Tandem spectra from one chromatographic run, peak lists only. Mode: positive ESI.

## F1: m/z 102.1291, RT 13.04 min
DOMINANT (> 60 %): m/z 58.0675,102.1286
MAJOR (25–60 %): m/z 43.0222,60.0467,74.0998,41.0424,72.0840
MINOR (5–25 %): m/z 43.0571,42.0371,42.0430,44.0512

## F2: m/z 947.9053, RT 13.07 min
DOMINANT (> 60 %): m/z 947.9012,645.6253
MINOR (5–25 %): m/z 929.9025,663.6341,381.3817,647.6547
TRACE (≤ 5 %): m/z 364.3587,646.6276

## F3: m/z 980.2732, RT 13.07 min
DOMINANT (> 60 %): m/z 980.2702
MINOR (5–25 %): m/z 429.0886,281.0505,355.0696,503.1040,341.0146,221.0839,645.6223,415.0372
TRACE (≤ 5 %): m/z 295.1030,147.0652,207.0322,369.1213,267.0010,963.2299,963.2599,381.3885,326.9670,299.0608,400.9818,73.0483,324.9908,474.9942,647.6469

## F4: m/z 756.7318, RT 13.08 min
DOMINANT (> 60 %): m/z 697.6604,756.7314
MAJOR (25–60 %): m/z 414.3689,386.3406
MINOR (5–25 %): m/z 403.3640,431.3997,639.5795,647.6294,683.6445,665.6058,358.3113
TRACE (≤ 5 %): m/z 683.6672,105.0718,665.6489,74.0991,401.3688,698.6881,667.5804,647.6572,639.6068,685.6106

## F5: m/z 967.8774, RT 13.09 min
DOMINANT (> 60 %): m/z 665.5954,967.8749
MAJOR (25–60 %): m/z 401.3505
MINOR (5–25 %): m/z 949.8602,384.3248,667.6075,683.6030
TRACE (≤ 5 %): m/z 645.6457,403.3710,666.5963,355.3043

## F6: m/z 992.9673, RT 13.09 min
DOMINANT (> 60 %): m/z 947.9064
MAJOR (25–60 %): m/z 645.6282
MINOR (5–25 %): m/z 929.9125,663.6313,401.3512
TRACE (≤ 5 %): m/z 647.6273,384.3210,665.5624

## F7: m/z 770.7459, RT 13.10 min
DOMINANT (> 60 %): m/z 770.7411
MAJOR (25–60 %): m/z 510.4758,697.6581
MINOR (5–25 %): m/z 74.0983,666.5742,703.6162,102.1293,386.3256,386.3561,384.3286
TRACE (≤ 5 %): m/z 122.1013,195.0059,488.4643,102.1227,114.1281

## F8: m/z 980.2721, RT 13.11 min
DOMINANT (> 60 %): m/z 980.2732
MAJOR (25–60 %): m/z 429.0872
MINOR (5–25 %): m/z 355.0694,281.0514,503.1053,341.0201,221.0850,415.0359
TRACE (≤ 5 %): m/z 207.0330,295.1053,147.0649,963.2628,267.0009,369.1163,326.9665,963.2383,489.0565,400.9802,563.0831,73.0472,577.1285,299.0584,429.1287

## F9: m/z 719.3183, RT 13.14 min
DOMINANT (> 60 %): m/z 666.5969
MAJOR (25–60 %): m/z 702.6155
MINOR (5–25 %): m/z 684.6050,385.3280,402.3547,384.3250,401.3519,719.3118,665.5886
TRACE (≤ 5 %): m/z 356.3025,701.6132

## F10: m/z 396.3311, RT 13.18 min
DOMINANT (> 60 %): m/z 379.2989
MAJOR (25–60 %): m/z 89.0609,101.0572
MINOR (5–25 %): m/z 45.0372,239.1492,133.0839
TRACE (≤ 5 %): m/z 71.0868,87.0506

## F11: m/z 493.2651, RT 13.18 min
DOMINANT (> 60 %): m/z 163.0741,133.0632,107.0478,325.1416
MAJOR (25–60 %): m/z 145.0661,164.0784,308.1329,105.0711,106.0726,146.0670,121.0640,171.0774,134.0694,147.0809,268.1017
MINOR (5–25 %): m/z 326.1451,159.0788,189.0901,237.0906,108.0562,160.0848,278.1257,120.0558,77.0411,135.0812,119.0494,115.0561,201.0959,148.0842,306.1197,131.0847,276.1094,117.0694,240.1102,103.0571,190.0912

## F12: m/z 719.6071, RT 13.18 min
DOMINANT (> 60 %): m/z 666.5989
MAJOR (25–60 %): m/z 702.6198
MINOR (5–25 %): m/z 385.3262,402.3513,684.6032,401.3527,384.3266
TRACE (≤ 5 %): m/z 665.6014,684.6661,355.3058

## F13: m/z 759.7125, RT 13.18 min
DOMINANT (> 60 %): m/z 759.7183,701.6064,665.5782,384.3248,401.3439
MAJOR (25–60 %): m/z 683.6034,668.6178,665.6088,664.5834,385.3230
MINOR (5–25 %): m/z 74.0976,402.3566,686.6048,666.5765,281.0463,684.6144,666.5975,356.2995,385.3419,682.6375,417.0331,102.1303,714.6695,700.6248,505.0893,326.9618,283.0503,431.0816,415.3882,412.3510,145.1035,387.3565,386.3500,384.2900,356.3147,343.0131

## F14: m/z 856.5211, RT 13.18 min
DOMINANT (> 60 %): m/z 856.5195,335.2556
MAJOR (25–60 %): m/z 613.4844
MINOR (5–25 %): m/z 595.4595,839.4678,335.2852,561.2794
TRACE (≤ 5 %): m/z 337.2640

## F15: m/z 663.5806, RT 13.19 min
DOMINANT (> 60 %): m/z 645.6290,663.5726
MAJOR (25–60 %): m/z 381.3828
MINOR (5–25 %): m/z 495.2662,551.3219,364.3583,607.3893,100.1126
TRACE (≤ 5 %): m/z 439.2014,584.4064,646.5115,607.3705,551.3434,206.1092,117.1375

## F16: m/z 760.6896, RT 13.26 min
DOMINANT (> 60 %): m/z 665.5952
MAJOR (25–60 %): m/z 701.6147,384.3266,401.3523
MINOR (5–25 %): m/z 683.6057,760.6833
TRACE (≤ 5 %): m/z 355.2964,367.3022,105.0715

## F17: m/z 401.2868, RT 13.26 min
DOMINANT (> 60 %): m/z 401.2840
TRACE (≤ 5 %): m/z 73.0309,129.0557,122.0922,74.0337

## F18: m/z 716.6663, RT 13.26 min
DOMINANT (> 60 %): m/z 639.5861
MAJOR (25–60 %): m/z 384.3303,681.6129,657.5972
MINOR (5–25 %): m/z 417.3474,399.3374,663.5807,639.6175,401.3575,699.5950,667.5835,358.3264,657.5680,358.2937,667.6190,355.3019,716.6763,685.5905,386.3420,387.3495,375.3496,403.3581,698.6741
TRACE (≤ 5 %): m/z 401.3282,105.0673,699.6544,671.6364,663.6112,165.1317,415.3833

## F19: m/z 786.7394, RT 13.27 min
DOMINANT (> 60 %): m/z 724.6036
MINOR (5–25 %): m/z 647.6414,724.5522,102.1293
TRACE (≤ 5 %): m/z 364.3507

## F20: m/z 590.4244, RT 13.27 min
DOMINANT (> 60 %): m/z 573.2845
MAJOR (25–60 %): m/z 573.4055,590.4178
MINOR (5–25 %): m/z 396.1679,173.0809,447.2506,247.2065,373.1741,291.2300,155.0712,183.0988,227.1289,133.0862
TRACE (≤ 5 %): m/z 121.0662,201.1123,131.0688,129.0586,89.0606,573.4421

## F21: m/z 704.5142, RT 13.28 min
DOMINANT (> 60 %): m/z 668.6003,669.6163
MAJOR (25–60 %): m/z 386.3338,385.3307,687.6163
MINOR (5–25 %): m/z 387.3489,402.3549,403.3557,404.3661,669.5912,388.3489,401.3448,704.5133,387.3312,687.6367,686.5943,356.2999,666.6051,384.3255,686.6295,405.3745,686.6557
TRACE (≤ 5 %): m/z 641.6014,687.4739,667.6248

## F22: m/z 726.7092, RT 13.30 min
DOMINANT (> 60 %): m/z 645.6243
MAJOR (25–60 %): m/z 681.6340,381.3833,681.6619,663.6246
MINOR (5–25 %): m/z 663.6557,645.5861
TRACE (≤ 5 %): m/z 667.5990

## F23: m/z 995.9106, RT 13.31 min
DOMINANT (> 60 %): m/z 695.6406,995.9005
MINOR (5–25 %): m/z 384.3247,977.8968,414.3673,401.3587,431.4036
TRACE (≤ 5 %): m/z 665.5815,667.6139,431.3886,355.2961,683.6201

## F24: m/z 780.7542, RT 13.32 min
DOMINANT (> 60 %): m/z 645.6252,681.6520
MAJOR (25–60 %): m/z 723.5881
MINOR (5–25 %): m/z 663.6309,381.3831,681.6094
TRACE (≤ 5 %): m/z 780.7436,364.3609,591.5237,646.6055,395.1901,695.5355,667.6572

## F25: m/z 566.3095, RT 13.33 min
DOMINANT (> 60 %): m/z 177.0885,107.0465
MAJOR (25–60 %): m/z 163.0772,145.0588,133.0646,119.0848,135.0470,121.0667
MINOR (5–25 %): m/z 282.2686,237.1423

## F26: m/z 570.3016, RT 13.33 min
DOMINANT (> 60 %): m/z 181.0872,107.0500,570.3033
MAJOR (25–60 %): m/z 227.2062,163.0750,145.0687,133.0625,193.0858
MINOR (5–25 %): m/z 427.2117,343.1473,89.0594,101.0607,105.0825,371.1413,147.0834,119.0883,119.0478,115.0739,87.0409,235.1347

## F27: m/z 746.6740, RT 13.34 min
DOMINANT (> 60 %): m/z 665.5958
MAJOR (25–60 %): m/z 701.6187,723.5994,384.3280,401.3531
MINOR (5–25 %): m/z 683.6035,746.6730
TRACE (≤ 5 %): m/z 355.3019,666.6083,402.3540

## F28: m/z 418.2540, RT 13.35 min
DOMINANT (> 60 %): m/z 201.1115,401.2140,129.0540
MAJOR (25–60 %): m/z 46.0684,418.2571,329.1595,111.0452,101.0604
MINOR (5–25 %): m/z 183.1032,311.1501,83.0502,401.2490
TRACE (≤ 5 %): m/z 135.0782,257.1038

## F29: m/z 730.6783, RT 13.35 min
DOMINANT (> 60 %): m/z 667.6061
MAJOR (25–60 %): m/z 384.3255,386.3387,685.6176,401.3508
MINOR (5–25 %): m/z 403.3673,665.5945,695.6520,685.5880,694.6399,355.3008,668.6116
TRACE (≤ 5 %): m/z 431.4005,665.6376,105.0696,713.6586,695.6243,694.6026,402.3493,387.3410,667.6716,413.3649,145.0988,713.6219,131.0840

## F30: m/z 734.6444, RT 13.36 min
DOMINANT (> 60 %): m/z 681.5835,717.6035
MAJOR (25–60 %): m/z 663.5716,384.3251,717.3294,667.6125
MINOR (5–25 %): m/z 699.6046,401.3468,718.3325,699.5832,386.3320,382.3075,681.6428,671.6194,592.2545,417.3463,703.5945,667.5704,703.6177,355.2928,545.4414,385.3402,399.3379,400.3248,382.2860,403.3520,717.5742,703.6394,372.3171,663.5486
TRACE (≤ 5 %): m/z 403.3704,717.4941,716.6924,402.3532,395.1795,685.6405

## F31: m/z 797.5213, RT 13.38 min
DOMINANT (> 60 %): m/z 797.5211
MINOR (5–25 %): m/z 195.0013,603.5380,723.6027,739.5836
TRACE (≤ 5 %): m/z 537.4831,643.5254,625.5099,603.5045,739.6075,723.6311,682.6529,176.9956,395.1753,737.4795,646.6350,625.4738,625.5364,515.2792,608.5920,113.1053,739.5338,133.0627,515.2642,779.5184,665.5742

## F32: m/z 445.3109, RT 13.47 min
DOMINANT (> 60 %): m/z 445.3061
MINOR (5–25 %): m/z 341.0267
TRACE (≤ 5 %): m/z 116.9688,89.0605

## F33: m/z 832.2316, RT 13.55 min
DOMINANT (> 60 %): m/z 355.0683
MINOR (5–25 %): m/z 281.0492,221.0855,266.9982,341.0161,577.1267,147.0641,503.0976,701.6081,400.9883,429.0931,683.6099
TRACE (≤ 5 %): m/z 638.6277,572.5145,415.0165,73.0494

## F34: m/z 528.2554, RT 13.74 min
DOMINANT (> 60 %): m/z 511.3782
MAJOR (25–60 %): m/z 89.0604,133.0859,163.0765,443.1799
MINOR (5–25 %): m/z 107.0501,177.1117,185.1859,145.0637,181.0875,273.2426,229.2128,85.1032,371.2387,193.0869,133.0644,87.0460,327.1957,141.1658,117.0889,325.1373,371.2167,147.0791,71.0904,283.2674,175.1391,251.1055,59.0511,343.1462,181.0422,45.0374
TRACE (≤ 5 %): m/z 511.2476,148.1104,119.0502,115.0740,171.0816

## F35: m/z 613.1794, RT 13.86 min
DOMINANT (> 60 %): m/z 613.1793,358.0655
MAJOR (25–60 %): m/z 356.0656,357.0693,335.1259
MINOR (5–25 %): m/z 267.9995,268.9917,195.0381,224.1329,266.9948,133.0650,163.0749,355.0720,221.0834,147.0796,403.9826,73.0485,164.0805,283.0466,222.0879,181.0910,282.0533,223.1302,395.1696,223.0755,281.0649,270.0036,224.0890,418.0289,107.0476,358.3118,419.2861,265.2205,148.0827,357.0559,416.0266

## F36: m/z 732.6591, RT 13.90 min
DOMINANT (> 60 %): m/z 665.5902
MAJOR (25–60 %): m/z 701.6187,669.6134,384.3274,401.3514
MINOR (5–25 %): m/z 732.6620,687.6259,683.6079,387.3423,388.3460,386.3318
TRACE (≤ 5 %): m/z 666.6105,684.6008,403.3680,402.3517,668.5968,715.6682,603.5268,385.3340,355.2990,697.6464,696.6254,683.6478,405.3650,386.3179

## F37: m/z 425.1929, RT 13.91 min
DOMINANT (> 60 %): m/z 425.1969
TRACE (≤ 5 %): m/z 113.1066,81.0727

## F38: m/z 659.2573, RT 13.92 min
DOMINANT (> 60 %): m/z 659.2565
MINOR (5–25 %): m/z 359.3224,641.5972,545.1763,591.3847,609.3346
TRACE (≤ 5 %): m/z 642.5981,642.6196,640.6035,386.3311

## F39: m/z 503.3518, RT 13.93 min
DOMINANT (> 60 %): m/z 503.3483
MINOR (5–25 %): m/z 122.0977
TRACE (≤ 5 %): m/z 113.1052,89.0615

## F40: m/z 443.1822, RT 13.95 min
DOMINANT (> 60 %): m/z 443.1837
TRACE (≤ 5 %): m/z 114.1289

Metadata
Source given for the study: unidentified soil organisms
Instrument: TripleTOF 5600
Study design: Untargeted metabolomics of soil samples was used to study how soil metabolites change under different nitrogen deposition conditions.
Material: soil
Method: positive mode, TripleTOF 5600
Title: Nitrogen deposition soil samples
Repository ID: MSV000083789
